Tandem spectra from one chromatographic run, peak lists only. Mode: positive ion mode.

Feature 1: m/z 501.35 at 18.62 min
over 33%: [501.35]
up to 8%: [501.44 / 499.37 / 498.64 / 455.20 / 441.43 / 420.06 / 409.55 / 403.73 / 377.72 / 376.01 / 332.83 / 308.17 / 226.09 / 204.03 / 197.57 / 184.04 / 178.97 / 176.12 / 167.05 / 121.96 / 97.10]

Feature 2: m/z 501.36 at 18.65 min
over 33%: [501.36]
up to 8%: [499.37 / 372.26 / 358.73 / 310.32 / 301.18 / 296.00 / 282.15 / 273.18 / 266.11 / 257.63 / 233.14 / 230.06 / 227.91 / 205.00 / 197.13 / 190.99 / 161.05 / 135.09 / 133.09 / 112.25 / 102.06]

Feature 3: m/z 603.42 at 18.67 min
over 33%: [603.42]
8 to 33%: [177.10]
up to 8%: [601.45 / 600.69 / 535.33 / 459.12 / 300.67 / 257.18 / 250.18 / 249.19 / 241.14 / 238.38 / 238.17 / 233.17 / 202.46 / 199.20 / 166.09 / 159.09 / 144.57 / 137.13 / 134.57 / 133.08]

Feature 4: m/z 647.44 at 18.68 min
over 33%: [647.43]
8 to 33%: [645.47 / 645.39 / 644.75 / 644.51 / 644.48 / 644.06 / 558.28 / 469.32 / 445.27 / 344.20 / 301.27 / 260.49 / 227.12 / 195.10 / 187.29 / 180.10 / 177.12 / 133.08 / 124.08 / 117.09 / 102.07]

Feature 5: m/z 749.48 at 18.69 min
over 33%: [749.47]
8 to 33%: [746.77 / 746.44 / 177.10 / 141.15]
up to 8%: [747.42 / 747.09 / 638.47 / 577.32 / 554.73 / 517.33 / 431.22 / 387.21 / 372.86 / 305.18 / 286.50 / 251.17 / 221.13 / 199.19 / 171.16 / 144.07 / 133.08]

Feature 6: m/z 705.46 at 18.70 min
over 33%: [705.46]
up to 8%: [705.61 / 705.56 / 703.88 / 703.47 / 703.39 / 702.40 / 618.36 / 513.33 / 417.22 / 361.20 / 327.82 / 327.21 / 318.18 / 317.17 / 233.17 / 171.16 / 161.10 / 147.09 / 145.11 / 117.08 / 59.87]

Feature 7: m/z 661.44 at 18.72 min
over 33%: [661.45]
up to 8%: [659.88 / 659.74 / 659.59 / 659.45 / 659.37 / 659.08 / 658.74 / 658.40 / 658.07 / 505.29 / 387.21 / 294.19 / 287.16 / 272.18 / 205.13 / 202.45 / 177.11 / 147.09 / 144.07 / 117.09 / 102.06]

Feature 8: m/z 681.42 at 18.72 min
over 33%: [681.41]
8 to 33%: [681.52 / 679.41 / 678.91 / 678.41 / 634.38 / 331.18 / 221.13 / 177.10 / 144.07 / 141.15 / 133.08 / 111.03]
up to 8%: [679.73 / 678.84 / 650.37 / 616.34 / 396.29 / 184.88 / 168.10 / 159.05 / 101.08]

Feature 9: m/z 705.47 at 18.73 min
over 33%: [705.46]
8 to 33%: [703.10 / 177.10 / 175.12 / 146.08 / 141.16 / 133.08 / 117.08]
up to 8%: [703.49 / 702.52 / 607.36 / 551.29 / 431.24 / 389.23 / 389.19 / 287.24 / 258.24 / 250.17 / 229.20 / 147.09 / 115.07 / 103.07]

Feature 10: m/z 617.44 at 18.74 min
over 33%: [617.44]
8 to 33%: [539.99]
up to 8%: [617.33 / 615.86 / 615.46 / 615.37 / 614.75 / 558.00 / 520.31 / 489.29 / 477.98 / 475.98 / 455.96 / 436.17 / 393.96 / 331.94 / 269.92 / 257.25 / 232.91 / 158.08 / 144.07 / 103.07]

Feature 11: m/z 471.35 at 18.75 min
over 33%: [471.35]
8 to 33%: [228.11]
up to 8%: [471.52 / 469.37 / 469.31 / 468.35 / 356.81 / 324.31 / 312.65 / 305.09 / 275.45 / 265.25 / 263.23 / 260.24 / 214.01 / 198.12 / 182.00 / 179.15 / 168.03 / 154.83 / 145.01 / 116.07]

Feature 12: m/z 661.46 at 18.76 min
over 33%: [661.46]
8 to 33%: [659.48 / 659.09 / 658.75 / 658.41 / 495.25 / 279.20 / 191.12 / 188.10 / 177.11 / 133.08]
up to 8%: [653.35 / 609.33 / 505.31 / 496.26 / 323.22 / 275.17 / 230.11 / 228.16 / 213.11 / 200.20 / 199.09]

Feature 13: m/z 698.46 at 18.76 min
over 33%: [698.46]
8 to 33%: [698.64 / 696.51 / 696.45 / 695.50 / 695.45 / 331.20 / 177.11 / 166.08 / 141.16 / 133.08 / 117.09]
up to 8%: [698.76 / 284.80 / 256.19 / 243.22 / 221.13 / 199.20 / 199.09 / 193.10 / 159.09 / 147.10]

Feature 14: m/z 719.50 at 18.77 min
over 33%: [719.50]
up to 8%: [717.78 / 717.53 / 717.45 / 717.12 / 716.78 / 716.51 / 534.31 / 515.39 / 431.25 / 221.12 / 199.20 / 199.08 / 188.10 / 177.11 / 173.11 / 158.09 / 151.08 / 147.09 / 141.16 / 133.08 / 117.09]

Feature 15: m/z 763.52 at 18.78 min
over 33%: [763.52]
8 to 33%: [761.55 / 345.18 / 199.09 / 177.10 / 147.10 / 141.16]
up to 8%: [763.14 / 761.48 / 761.14 / 760.58 / 590.35 / 417.23 / 395.29 / 351.23 / 287.25 / 243.22 / 233.16 / 166.09 / 146.10 / 133.08 / 117.09]

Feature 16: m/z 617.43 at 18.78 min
over 33%: [617.43 / 539.98 / 477.97]
8 to 33%: [615.87 / 615.71 / 615.56 / 615.46 / 563.35 / 557.99 / 455.97 / 415.96 / 413.96 / 411.96 / 393.95 / 310.15 / 291.93 / 254.91 / 228.16 / 182.06 / 177.11 / 168.10 / 133.08]

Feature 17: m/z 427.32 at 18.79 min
over 33%: [427.32]
8 to 33%: [425.27 / 184.09]
up to 8%: [427.39 / 427.11 / 384.04 / 324.31 / 271.16 / 219.04 / 218.09 / 199.02 / 191.01 / 184.97 / 167.05 / 162.99 / 161.05 / 151.00 / 149.04 / 144.98 / 119.94 / 117.96 / 90.99]

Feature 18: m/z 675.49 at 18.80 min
over 33%: [675.49]
up to 8%: [675.59 / 675.09 / 548.34 / 473.31 / 437.23 / 375.22 / 351.25 / 233.17 / 204.01 / 199.21 / 199.15 / 191.13 / 182.11 / 177.11 / 175.13 / 163.76 / 155.10 / 146.12 / 145.07 / 133.08 / 117.09]

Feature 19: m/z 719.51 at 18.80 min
over 33%: [719.52]
8 to 33%: [717.46 / 717.14 / 391.29 / 371.23 / 257.24 / 215.20 / 210.12 / 199.09 / 177.11 / 171.17 / 146.09 / 141.16 / 133.08 / 124.08 / 117.09]
up to 8%: [619.39 / 345.19 / 307.21 / 235.15 / 166.09 / 101.06]

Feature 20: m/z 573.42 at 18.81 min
over 33%: [573.42]
8 to 33%: [571.49 / 571.44 / 166.08 / 151.08 / 133.08 / 117.09]
up to 8%: [573.50 / 401.25 / 375.20 / 274.65 / 267.17 / 249.05 / 243.54 / 218.10 / 213.07 / 193.10 / 175.13 / 167.16 / 163.75 / 146.09 / 140.53]

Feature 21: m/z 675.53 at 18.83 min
over 33%: [675.53]
8 to 33%: [133.09]
up to 8%: [675.13 / 673.50 / 673.15 / 672.82 / 672.52 / 671.98 / 668.39 / 389.35 / 331.24 / 323.25 / 317.21 / 259.24 / 257.25 / 233.18 / 232.14 / 219.16 / 177.12 / 144.08 / 141.17 / 117.09]

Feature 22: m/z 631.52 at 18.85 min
over 33%: [631.52]
up to 8%: [631.13 / 629.80 / 629.47 / 629.15 / 628.81 / 627.53 / 473.34 / 455.37 / 403.27 / 331.23 / 195.12 / 188.12 / 177.12 / 175.14 / 161.13 / 151.60 / 147.12 / 146.10 / 144.08 / 133.10 / 117.10]

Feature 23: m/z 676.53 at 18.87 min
over 33%: [676.53]
8 to 33%: [674.83 / 674.49 / 674.16]
up to 8%: [673.95 / 673.84 / 673.51 / 437.27 / 371.26 / 331.23 / 240.25 / 228.18 / 199.11 / 177.13 / 166.10 / 157.17 / 147.11 / 144.09 / 133.10 / 124.09 / 117.10 / 102.07]

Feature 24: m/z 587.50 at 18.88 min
over 33%: [587.50]
up to 8%: [587.68 / 587.26 / 585.50 / 585.44 / 585.11 / 584.50 / 558.07 / 529.84 / 447.31 / 284.85 / 221.15 / 195.13 / 177.13 / 177.02 / 166.10 / 147.11 / 146.10 / 133.10 / 124.09 / 117.10 / 82.66]

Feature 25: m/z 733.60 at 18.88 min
over 33%: [733.60]
up to 8%: [733.72 / 731.88 / 731.62 / 731.56 / 730.59 / 730.55 / 687.83 / 624.47 / 317.22 / 257.15 / 233.19 / 205.16 / 199.22 / 195.13 / 177.13 / 175.15 / 173.11 / 161.13 / 133.10 / 117.10 / 103.08]

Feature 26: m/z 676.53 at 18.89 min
over 33%: [676.53]
8 to 33%: [674.50 / 674.16]
up to 8%: [676.62 / 676.42 / 674.83 / 674.09 / 673.83 / 673.51 / 659.14 / 629.16 / 373.25 / 329.22 / 199.11 / 180.12 / 177.13 / 158.11 / 147.11 / 145.14 / 141.17 / 133.10 / 117.10]

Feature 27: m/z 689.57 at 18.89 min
over 33%: [689.57]
up to 8%: [687.85 / 687.52 / 687.18 / 686.60 / 686.49 / 432.30 / 387.26 / 265.21 / 229.23 / 221.18 / 205.16 / 199.11 / 191.14 / 188.12 / 177.13 / 166.10 / 141.18 / 133.10 / 131.08 / 124.09 / 102.08]

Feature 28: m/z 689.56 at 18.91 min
over 33%: [689.56]
up to 8%: [689.65 / 687.83 / 687.50 / 686.84 / 686.47 / 389.28 / 329.21 / 317.21 / 265.21 / 257.26 / 243.25 / 221.17 / 188.12 / 177.12 / 175.15 / 147.11 / 146.10 / 144.09 / 141.17 / 133.09 / 117.10]

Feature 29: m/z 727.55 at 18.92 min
over 33%: [727.55]
8 to 33%: [727.85 / 685.48 / 177.12 / 133.09 / 117.10]
up to 8%: [725.86 / 725.62 / 725.52 / 708.83 / 708.16 / 686.48 / 403.26 / 359.22 / 264.21 / 257.27 / 229.23 / 199.22 / 175.14 / 164.09 / 145.13 / 129.13]

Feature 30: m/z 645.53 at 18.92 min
over 33%: [645.53]
up to 8%: [645.79 / 645.69 / 643.80 / 643.54 / 643.46 / 625.11 / 621.46 / 463.27 / 373.24 / 357.25 / 331.23 / 199.10 / 180.12 / 177.12 / 147.11 / 146.10 / 141.17 / 133.09 / 117.10 / 115.08 / 102.08]

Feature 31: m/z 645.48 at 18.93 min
over 33%: [645.48]
up to 8%: [645.75 / 645.41 / 643.76 / 643.50 / 643.42 / 643.16 / 600.73 / 431.25 / 375.22 / 357.22 / 272.19 / 265.18 / 243.12 / 228.67 / 199.20 / 199.09 / 177.11 / 147.10 / 141.16 / 133.08 / 117.09]

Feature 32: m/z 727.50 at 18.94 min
over 33%: [727.49]
8 to 33%: [727.80 / 685.42 / 177.11]
up to 8%: [727.59 / 727.15 / 725.82 / 723.48 / 679.44 / 656.45 / 619.44 / 330.24 / 317.19 / 257.69 / 228.17 / 221.13 / 210.11 / 191.13 / 171.17 / 141.16 / 133.09 / 124.08]

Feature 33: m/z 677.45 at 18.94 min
over 33%: [677.45]
8 to 33%: [677.79 / 675.48]
up to 8%: [677.20 / 575.39 / 563.37 / 475.28 / 389.24 / 387.23 / 345.22 / 317.19 / 279.17 / 271.15 / 235.17 / 191.12 / 186.12 / 177.11 / 175.13 / 151.08 / 141.16 / 133.08 / 102.06]

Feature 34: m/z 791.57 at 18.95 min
over 33%: [791.57]
8 to 33%: [791.84 / 788.02 / 330.24 / 199.20 / 177.11 / 141.16]
up to 8%: [789.53 / 746.49 / 742.49 / 721.47 / 679.44 / 331.20 / 293.22 / 250.18 / 243.12 / 228.17 / 217.12 / 201.18 / 144.07 / 133.08 / 117.09]

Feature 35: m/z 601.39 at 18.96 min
over 33%: [601.39]
up to 8%: [601.66 / 601.33 / 599.67 / 599.33 / 599.01 / 598.83 / 597.84 / 539.30 / 505.27 / 389.17 / 273.14 / 221.11 / 182.43 / 177.09 / 161.10 / 144.06 / 141.15 / 133.07 / 124.06 / 117.08 / 101.04]

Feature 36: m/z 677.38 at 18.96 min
over 33%: [677.38]
8 to 33%: [675.42]
up to 8%: [677.71 / 677.48 / 677.04 / 673.70 / 621.34 / 403.18 / 375.18 / 361.17 / 331.17 / 272.16 / 257.21 / 220.15 / 205.12 / 199.18 / 199.07 / 177.09 / 175.11 / 144.06 / 133.07 / 117.08]

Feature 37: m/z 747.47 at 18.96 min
over 33%: [747.47]
8 to 33%: [744.42 / 743.92]
up to 8%: [747.74 / 747.07 / 745.74 / 745.50 / 745.41 / 744.92 / 679.37 / 677.38 / 257.22 / 240.20 / 233.15 / 232.10 / 215.17 / 199.07 / 177.09 / 147.08 / 134.07 / 133.07 / 117.08]

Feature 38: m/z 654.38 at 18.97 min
over 33%: [654.38]
8 to 33%: [177.09]
up to 8%: [654.69 / 654.03 / 621.35 / 563.31 / 389.19 / 376.19 / 329.16 / 273.21 / 243.09 / 235.15 / 219.13 / 200.18 / 199.18 / 199.07 / 191.10 / 188.08 / 161.10 / 155.08 / 133.07 / 117.08]

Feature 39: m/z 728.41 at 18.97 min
over 33%: [728.41]
8 to 33%: [728.05 / 726.42 / 685.35 / 177.09]
up to 8%: [728.74 / 725.41 / 563.31 / 387.19 / 331.17 / 329.15 / 228.14 / 219.13 / 199.18 / 191.11 / 166.07 / 155.08 / 144.06 / 141.15 / 133.07 / 124.07 / 117.08]

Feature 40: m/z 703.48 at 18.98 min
over 33%: [703.48]
8 to 33%: [700.43 / 699.93 / 141.15]
up to 8%: [703.09 / 701.93 / 701.50 / 701.43 / 700.93 / 517.80 / 417.22 / 395.29 / 375.21 / 343.19 / 338.16 / 250.16 / 229.20 / 199.19 / 191.11 / 177.10 / 133.08 / 117.08]

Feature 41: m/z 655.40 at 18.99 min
over 33%: [655.40]
8 to 33%: [653.42]
up to 8%: [655.06 / 653.72 / 653.49 / 650.08 / 587.47 / 475.25 / 461.25 / 416.24 / 403.20 / 303.15 / 288.24 / 247.03 / 212.07 / 199.19 / 188.09 / 177.10 / 175.12 / 141.15 / 133.08 / 117.08]

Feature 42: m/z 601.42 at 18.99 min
over 33%: [601.42]
up to 8%: [601.67 / 601.02 / 599.48 / 598.46 / 539.24 / 403.21 / 327.22 / 318.29 / 257.12 / 256.25 / 237.13 / 233.16 / 227.11 / 199.19 / 177.10 / 175.10 / 166.05 / 161.10 / 152.03 / 133.07 / 117.08]

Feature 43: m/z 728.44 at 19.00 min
over 33%: [728.45]
8 to 33%: [728.08 / 726.45 / 686.38 / 685.38 / 199.08 / 166.08 / 141.15 / 133.08]
up to 8%: [728.75 / 728.56 / 726.84 / 725.52 / 680.40 / 489.27 / 396.25 / 387.21 / 317.17 / 199.11 / 177.10 / 124.07 / 117.08]

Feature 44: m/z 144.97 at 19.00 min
over 33%: [131.95 / 123.96 / 121.96 / 103.95]
8 to 33%: [133.95 / 105.94]
up to 8%: [132.95 / 124.96 / 124.54 / 122.96 / 121.69 / 120.36 / 120.07 / 118.04 / 104.95 / 101.19 / 80.73 / 75.11 / 63.62 / 48.28 / 47.22 / 46.96]

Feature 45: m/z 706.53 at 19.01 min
over 33%: [706.53 / 703.57]
8 to 33%: [704.58 / 551.36]
up to 8%: [706.85 / 704.18 / 684.47 / 663.49 / 607.43 / 496.29 / 495.29 / 431.28 / 419.26 / 359.23 / 308.24 / 279.21 / 257.26 / 229.23 / 199.10 / 177.12 / 133.09 / 117.10]

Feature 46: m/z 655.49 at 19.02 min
over 33%: [655.49]
up to 8%: [655.58 / 655.23 / 653.81 / 653.49 / 653.14 / 635.46 / 635.11 / 634.79 / 421.31 / 361.23 / 345.23 / 265.18 / 215.21 / 197.23 / 191.14 / 177.12 / 151.09 / 144.08 / 133.09 / 131.10 / 102.07]

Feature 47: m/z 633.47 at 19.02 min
over 33%: [633.47]
up to 8%: [633.80 / 633.09 / 631.51 / 630.46 / 630.12 / 610.45 / 467.33 / 432.29 / 389.27 / 323.25 / 301.24 / 228.69 / 226.96 / 205.15 / 199.11 / 177.12 / 158.97 / 144.09 / 141.17 / 133.09 / 117.10]

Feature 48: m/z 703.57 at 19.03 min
over 33%: [703.57]
8 to 33%: [703.84 / 703.51 / 703.17 / 700.51 / 700.01 / 633.47 / 431.29 / 323.26 / 117.10]
up to 8%: [701.52 / 701.02 / 683.48 / 658.80 / 387.26 / 359.22 / 233.18 / 205.15 / 199.22 / 177.12 / 141.17 / 133.09]

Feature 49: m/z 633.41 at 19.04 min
over 33%: [633.41]
up to 8%: [633.73 / 631.44 / 631.37 / 630.88 / 630.73 / 630.38 / 630.05 / 614.74 / 563.34 / 419.21 / 301.21 / 257.24 / 250.17 / 215.19 / 199.09 / 183.09 / 177.10 / 175.05 / 144.07 / 133.08 / 117.09]

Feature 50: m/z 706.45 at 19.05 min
over 33%: [706.45]
8 to 33%: [704.50 / 703.50 / 177.11]
up to 8%: [706.77 / 706.59 / 703.77 / 703.44 / 703.09 / 702.76 / 684.08 / 683.42 / 682.10 / 663.42 / 662.75 / 649.09 / 551.31 / 495.25 / 221.13 / 209.12 / 141.16 / 133.08]

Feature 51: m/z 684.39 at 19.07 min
over 33%: [684.39]
8 to 33%: [684.03]
up to 8%: [684.71 / 684.50 / 682.86 / 682.72 / 682.39 / 682.04 / 664.38 / 654.36 / 503.26 / 431.21 / 389.16 / 215.17 / 199.18 / 199.10 / 199.07 / 185.13 / 177.09 / 155.08 / 141.15 / 133.07]

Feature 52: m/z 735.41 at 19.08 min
over 33%: [735.42]
8 to 33%: [732.72 / 732.39 / 732.06]
up to 8%: [733.45 / 733.39 / 733.05 / 688.37 / 669.38 / 317.16 / 267.14 / 264.16 / 215.17 / 199.18 / 177.09 / 175.11 / 161.10 / 144.06 / 131.06 / 117.08 / 103.06 / 102.05]

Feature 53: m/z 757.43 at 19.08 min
over 33%: [757.42]
8 to 33%: [757.51 / 755.42 / 250.15 / 199.18 / 177.09]
up to 8%: [757.34 / 755.75 / 737.41 / 732.75 / 575.30 / 521.23 / 471.26 / 403.18 / 257.22 / 243.20 / 173.07 / 171.16 / 166.07 / 147.08 / 141.15 / 117.08]

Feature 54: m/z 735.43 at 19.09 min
over 33%: [735.43]
8 to 33%: [732.74 / 732.41]
up to 8%: [735.53 / 735.09 / 733.75 / 733.47 / 733.42 / 733.08 / 732.08 / 688.38 / 688.05 / 389.22 / 272.17 / 227.10 / 201.16 / 199.18 / 177.09 / 147.08 / 133.07 / 117.08 / 102.06]

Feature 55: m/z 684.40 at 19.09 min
over 33%: [684.40]
8 to 33%: [684.49 / 682.71 / 639.69]
up to 8%: [684.05 / 682.41 / 682.06 / 639.36 / 621.35 / 563.32 / 375.16 / 337.71 / 265.16 / 257.22 / 221.13 / 221.11 / 199.07 / 177.10 / 161.10 / 151.07 / 141.15 / 133.07]

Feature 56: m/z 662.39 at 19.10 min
over 33%: [662.39]
8 to 33%: [662.71 / 660.44 / 659.44]
up to 8%: [659.37 / 659.04 / 640.02 / 639.69 / 639.36 / 551.27 / 495.21 / 361.18 / 264.17 / 243.21 / 221.12 / 199.08 / 191.11 / 177.09 / 162.04 / 146.07 / 133.07 / 117.08]

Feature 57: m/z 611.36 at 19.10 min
over 33%: [611.36]
8 to 33%: [609.35]
up to 8%: [611.45 / 611.17 / 611.01 / 609.68 / 609.46 / 608.45 / 608.37 / 590.99 / 590.66 / 447.25 / 429.25 / 426.21 / 305.06 / 289.13 / 243.20 / 215.18 / 191.11 / 183.04 / 171.16]

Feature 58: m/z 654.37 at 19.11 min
over 33%: [654.70 / 654.37 / 654.03]
8 to 33%: [199.07 / 177.09 / 133.07]
up to 8%: [652.71 / 621.36 / 453.24 / 447.25 / 445.22 / 431.21 / 375.17 / 345.19 / 306.06 / 294.18 / 287.20 / 226.07 / 215.18 / 199.19 / 146.58 / 117.08]

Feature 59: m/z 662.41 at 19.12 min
over 33%: [662.41]
8 to 33%: [659.46]
up to 8%: [662.74 / 660.88 / 660.46 / 659.40 / 659.06 / 640.04 / 639.38 / 634.89 / 614.70 / 495.23 / 439.17 / 389.19 / 331.19 / 271.19 / 207.00 / 177.10 / 173.08 / 142.15 / 133.08 / 115.07]

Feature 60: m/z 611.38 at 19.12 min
over 33%: [611.38]
8 to 33%: [609.70 / 609.37 / 133.08]
up to 8%: [611.48 / 611.03 / 609.60 / 603.36 / 447.27 / 419.20 / 250.17 / 247.03 / 200.13 / 199.19 / 191.11 / 177.10 / 175.12 / 166.08 / 144.07 / 140.02 / 117.08]

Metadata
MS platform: maXis
This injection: run type: blank; method: aqueous extract, maXis
Study: Human dataset
